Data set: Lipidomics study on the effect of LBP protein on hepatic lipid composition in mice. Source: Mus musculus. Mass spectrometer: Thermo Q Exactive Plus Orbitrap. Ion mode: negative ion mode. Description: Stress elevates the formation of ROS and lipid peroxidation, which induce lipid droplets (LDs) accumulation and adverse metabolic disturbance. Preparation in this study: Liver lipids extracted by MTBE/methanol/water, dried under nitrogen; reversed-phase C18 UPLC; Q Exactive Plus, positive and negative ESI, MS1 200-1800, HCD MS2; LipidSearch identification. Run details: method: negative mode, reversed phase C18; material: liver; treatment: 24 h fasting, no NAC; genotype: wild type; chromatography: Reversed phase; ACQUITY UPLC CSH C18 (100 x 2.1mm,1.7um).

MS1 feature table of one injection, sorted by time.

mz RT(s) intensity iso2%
544.268 141 1.9e5 -
676.307 141 1.7e5 -
739.534 141 1.4e5 -
473.283 141 1.2e5 -
388.286 141 1.2e5 -
414.301 141 1.0e5 -
469.190 141 9.4e4 -
315.254 141 7.1e4 -
388.253 141 6.5e4 -
563.272 141 6.0e4 -
351.127 143 1.1e6 -
451.287 143 4.8e5 -
325.217 143 2.7e5 -
498.193 143 2.0e5 -
437.194 143 1.7e5 -
450.291 143 1.6e5 -
389.246 143 1.4e5 -
622.335 143 1.2e5 -
451.200 143 9.2e4 -
363.216 143 9.1e4 -
349.132 143 7.1e4 -
371.259 143 6.7e4 -
469.239 143 6.4e4 -
217.014 143 5.6e4 -
396.125 144 1.7e5 -
806.465 144 1.4e5 -
427.267 144 1.3e5 -
390.871 144 6.3e4 -
715.533 145 9.6e5 14
552.367 145 7.4e5 -
356.281 145 5.5e5 -
409.278 145 2.9e5 -
580.363 145 2.8e5 -
504.272 145 2.0e5 -
399.275 145 1.7e5 -
251.201 145 1.2e5 -
682.257 145 9.6e4 -
208.064 145 7.9e4 -
376.286 145 7.6e4 -
632.495 145 6.0e4 -
269.249 145 5.6e4 -
436.192 147 4.7e5 -
399.148 147 3.9e5 -
426.302 147 3.9e5 -
364.286 147 3.9e5 -
783.522 147 3.2e5 -
714.537 147 2.8e5 -
633.492 147 2.1e5 -
390.301 147 1.7e5 -
754.412 147 1.7e5 -
380.242 147 1.6e5 -
652.345 147 1.6e5 -
438.300 147 1.5e5 -
460.289 147 1.1e5 -
765.548 147 9.9e4 -
782.525 147 8.6e4 -
439.141 147 7.2e4 -
418.140 147 6.6e4 -
502.286 147 6.5e4 -
1124.376 147 6.2e4 -
451.144 147 6.0e4 -
508.213 147 5.4e4 -
702.360 148 9.6e5 17
444.312 148 6.9e5 6
686.364 148 3.4e5 -
534.281 148 3.3e5 -
488.150 148 2.9e5 -
603.355 148 1.4e5 -
772.459 148 1.2e5 -
471.381 148 1.2e5 -
339.215 148 1.2e5 -
800.511 148 9.1e4 -
530.286 148 8.4e4 -
436.111 148 8.2e4 -
744.294 148 6.5e4 -
261.134 148 6.5e4 -
461.273 148 6.2e4 -
596.252 148 6.1e4 -
446.140 149 8.0e5 8
382.296 149 4.0e5 -
602.270 149 8.9e4 -
417.137 151 2.9e5 -
430.145 151 2.4e5 -
369.205 151 1.8e5 -
483.381 151 1.1e5 -
444.198 151 6.6e4 -
469.130 151 5.8e4 -
500.371 151 5.5e4 -
530.325 151 5.4e4 -
474.301 152 6.4e5 -
449.148 152 1.6e5 -
694.430 152 1.3e5 -
597.358 152 9.5e4 -
495.314 152 7.9e4 -
397.344 152 6.1e4 -
492.310 153 5.3e5 -
420.116 153 8.8e4 -
514.893 153 5.7e4 -
372.901 153 5.6e4 -
678.360 155 8.7e5 17
489.310 155 3.4e5 -
347.259 155 3.1e5 -
464.315 155 1.6e5 -
304.914 155 1.1e5 -
446.906 155 9.5e4 -
244.065 155 5.4e4 -
611.374 156 1.1e6 9
487.367 156 4.6e5 37
514.386 156 4.5e5 -
265.148 156 4.3e5 -
662.365 156 3.7e5 -
659.507 156 2.6e5 -
393.137 156 2.3e5 -
378.918 156 1.7e5 -
310.931 156 1.4e5 -
248.961 156 1.2e5 -
316.948 156 1.1e5 -
352.171 156 1.0e5 -
412.111 156 9.4e4 -
440.889 156 8.4e4 -
435.296 156 8.4e4 -
644.394 156 7.5e4 -
452.098 156 7.1e4 -
394.892 156 6.4e4 -
397.168 156 6.1e4 -
279.039 156 6.1e4 -
421.278 156 5.4e4 -
400.286 157 4.7e5 -
375.148 157 4.4e5 -
365.231 157 2.6e5 -
396.116 157 2.0e5 -
242.943 157 1.7e5 -
406.258 157 1.4e5 -
459.296 157 1.2e5 -
235.926 157 1.1e5 -
445.130 157 1.0e5 -
256.955 157 9.6e4 -
592.266 157 8.7e4 -
455.098 157 8.1e4 -
532.138 157 7.1e4 -
556.378 157 6.8e4 -
638.365 159 7.9e5 15
402.302 159 5.7e5 -
406.145 159 3.8e5 -
488.315 159 1.5e5 -
399.254 159 1.3e5 -
215.128 159 1.3e5 -
834.297 159 1.1e5 -
340.286 159 1.1e5 -
420.146 159 9.6e4 -
652.364 159 9.6e4 -
380.166 159 8.6e4 -
704.337 160 4.9e5 -
766.309 160 2.1e5 -
294.179 160 2.0e5 -
236.105 160 1.5e5 -
526.286 160 1.2e5 -
369.226 160 8.9e4 -
420.198 160 6.0e4 -
464.150 161 4.6e5 -
682.341 161 2.0e5 -
206.972 161 1.9e5 -
1001.659 161 8.5e4 -
626.322 161 7.7e4 -
243.160 161 7.0e4 -
698.320 163 5.9e5 -
642.363 163 4.7e5 -
394.257 163 4.3e5 -
1063.697 163 2.4e5 -
339.233 163 2.3e5 -
461.312 163 2.2e5 -
485.327 163 2.2e5 -
716.294 163 1.2e5 -
446.289 163 1.2e5 -
1221.683 163 1.0e5 -
720.311 163 9.9e4 -
289.068 163 7.9e4 -
1615.087 164 5.1e5 45
451.304 164 4.5e5 -
585.357 164 4.4e5 -
558.333 164 3.2e5 -
539.353 164 1.5e5 -
1227.699 164 1.4e5 -
569.614 164 1.1e5 -
221.154 164 1.0e5 -
1135.710 164 1.0e5 -
249.978 164 9.8e4 -
509.289 164 7.9e4 -
1159.715 165 6.2e5 22
475.163 165 5.0e5 -
757.398 165 3.2e5 -
556.340 165 1.7e5 -
449.313 165 1.3e5 -
1683.078 165 1.2e5 -
440.317 166 9.8e5 -
323.259 166 3.0e5 -
568.279 166 2.4e5 -
652.324 166 2.2e5 -
713.286 166 8.5e4 -
366.301 168 8.9e5 -
456.161 168 3.8e5 -
443.153 168 3.5e5 -
472.155 169 9.3e5 -
1071.660 169 4.0e5 -
283.243 169 3.9e5 -
465.299 169 3.7e5 -
373.238 169 2.5e5 -
419.301 170 4.1e5 -
480.121 172 7.2e5 -
1484.990 172 6.5e5 -
462.128 172 2.5e5 -
446.133 172 2.3e5 -
867.590 173 7.0e5 -
481.280 173 4.7e5 -
301.226 173 3.2e5 -
425.164 174 6.2e5 -
563.233 174 4.9e5 -
975.643 174 4.5e5 -
579.227 174 3.5e5 -
621.239 176 8.2e5 -
632.343 176 8.1e5 -
1442.944 176 7.7e5 45
486.198 176 3.0e5 -
240.407 176 2.2e5 -
327.127 176 2.2e5 -
567.350 176 1.7e5 -
502.113 176 1.2e5 -
480.257 177 1.1e6 -
724.379 177 6.2e5 -
505.114 177 2.9e5 -
578.240 177 2.6e5 -
428.186 177 2.0e5 -
250.951 177 1.7e5 -
1051.596 178 3.5e5 -
284.268 178 3.1e5 -
730.391 180 8.4e5 -
634.512 180 6.0e5 -
661.523 180 5.8e5 -
298.247 180 5.5e5 -
427.287 180 4.3e5 -
609.492 180 3.6e5 -
564.272 180 3.0e5 -
455.192 180 2.7e5 -
987.643 180 2.3e5 -
1465.927 180 2.3e5 -
589.335 180 1.8e5 -
455.210 181 8.7e5 -
610.269 181 8.2e5 -
454.203 181 5.2e5 -
417.320 181 3.3e5 -
1045.580 181 2.4e5 -
236.105 181 2.3e5 -
442.333 181 1.7e5 -
225.113 181 9.5e4 -
423.294 182 6.2e5 -
893.607 182 4.7e5 -
543.335 182 2.2e5 -
396.254 182 1.9e5 -
628.240 182 1.8e5 -
470.198 182 1.6e5 -
581.326 182 1.3e5 -
547.349 182 1.1e5 -
211.097 182 8.1e4 -
678.256 184 4.8e5 -
517.319 184 3.4e5 -
452.317 184 2.6e5 -
625.234 184 2.5e5 -
339.254 184 2.3e5 -
462.302 184 2.2e5 -
436.283 184 1.7e5 -
1119.584 184 1.6e5 -
844.590 184 1.5e5 -
483.115 184 1.5e5 -
578.347 184 1.4e5 -
440.150 184 1.4e5 -
445.318 184 1.2e5 -
616.285 185 1.1e6 -
401.164 185 9.4e5 -
370.296 185 7.9e5 -
253.217 185 5.9e5 -
419.153 185 4.1e5 -
596.279 185 3.0e5 -
752.512 185 2.1e5 -
415.287 185 2.0e5 -
349.238 185 1.6e5 -
515.190 185 1.5e5 -
312.254 185 1.3e5 -
351.148 185 1.2e5 -
690.396 186 6.5e5 -
792.446 186 5.4e5 -
684.273 186 4.6e5 -
429.266 186 4.4e5 -
351.254 186 4.4e5 -
451.164 186 4.1e5 40
734.525 186 3.2e5 -
914.545 186 2.9e5 -
746.243 186 2.6e5 -
422.133 186 2.4e5 -
471.145 186 2.3e5 -
704.397 186 2.2e5 -
657.379 186 1.9e5 -
432.161 186 1.8e5 -
814.230 186 1.8e5 -
511.346 186 1.7e5 -
574.314 186 1.4e5 -
637.354 186 1.2e5 -
596.358 186 1.2e5 -
488.172 186 1.1e5 -
428.270 186 1.1e5 -
640.381 186 9.9e4 -
687.502 186 9.7e4 -
366.301 188 9.8e5 -
494.161 188 7.5e5 -
481.113 188 4.9e5 -
478.114 188 3.7e5 -
479.113 188 3.2e5 -
500.208 188 2.6e5 -
475.115 188 2.5e5 -
752.395 188 2.4e5 -
371.220 188 2.3e5 -
508.213 188 2.2e5 -
558.154 188 2.2e5 -
477.114 188 1.7e5 -
403.266 188 1.7e5 -
446.270 188 1.7e5 -
433.191 188 1.4e5 -
662.279 188 1.0e5 -
732.407 190 8.2e5 -
750.474 190 3.2e5 -
474.171 190 2.1e5 -
752.260 190 1.9e5 -
818.462 190 1.6e5 -
427.179 190 1.4e5 -
778.528 190 1.4e5 -
716.412 190 1.3e5 -
692.552 192 1.1e6 -
453.302 192 1.3e5 -
417.213 192 6.6e4 -
682.391 193 8.9e5 -
708.407 193 4.1e5 -
516.182 193 3.3e5 -
666.397 193 2.3e5 -
633.489 193 1.4e5 -
341.270 193 1.1e5 -
659.504 193 9.8e4 -
481.206 193 9.0e4 -
243.160 193 7.8e4 -
787.552 195 1.1e6 15
718.568 195 6.8e5 -
786.556 195 2.5e5 -
477.179 195 1.5e5 -
776.489 195 9.4e4 -
452.374 195 7.4e4 -
888.234 195 6.6e4 -
437.309 196 9.4e5 9
232.931 196 6.0e5 -
554.383 196 4.5e5 -
760.540 196 4.1e5 -
975.643 196 4.1e5 -
1017.691 196 1.9e5 -
360.881 196 1.8e5 -
532.341 196 1.7e5 -
511.216 196 1.5e5 -
395.220 196 1.4e5 -
410.236 196 1.4e5 -
511.304 196 1.4e5 -
285.243 196 1.3e5 -
388.253 196 1.3e5 -
438.208 196 1.2e5 -
288.936 196 1.2e5 -
606.377 196 1.2e5 -
605.370 196 1.1e5 -
480.498 196 1.1e5 -
810.493 196 1.1e5 -
531.276 196 1.1e5 -
221.024 196 1.1e5 -
522.357 196 9.9e4 -
236.096 196 9.8e4 -
409.278 196 8.9e4 -
429.283 196 8.6e4 -
257.176 196 8.3e4 -
296.231 196 7.6e4 -
600.325 196 7.4e4 -
272.231 196 6.2e4 -
230.020 196 6.2e4 -
336.255 196 6.1e4 -
287.223 196 5.7e4 -
206.972 197 9.9e5 -
477.305 197 9.5e5 -
313.238 197 6.9e5 -
208.064 197 5.9e5 -
476.278 197 4.5e5 -
446.328 197 4.2e5 -
612.329 197 4.1e5 -
473.306 197 3.9e5 -
299.919 197 3.9e5 -
568.267 197 3.7e5 -
325.184 197 3.5e5 -
384.312 197 3.3e5 -
395.153 197 3.2e5 -
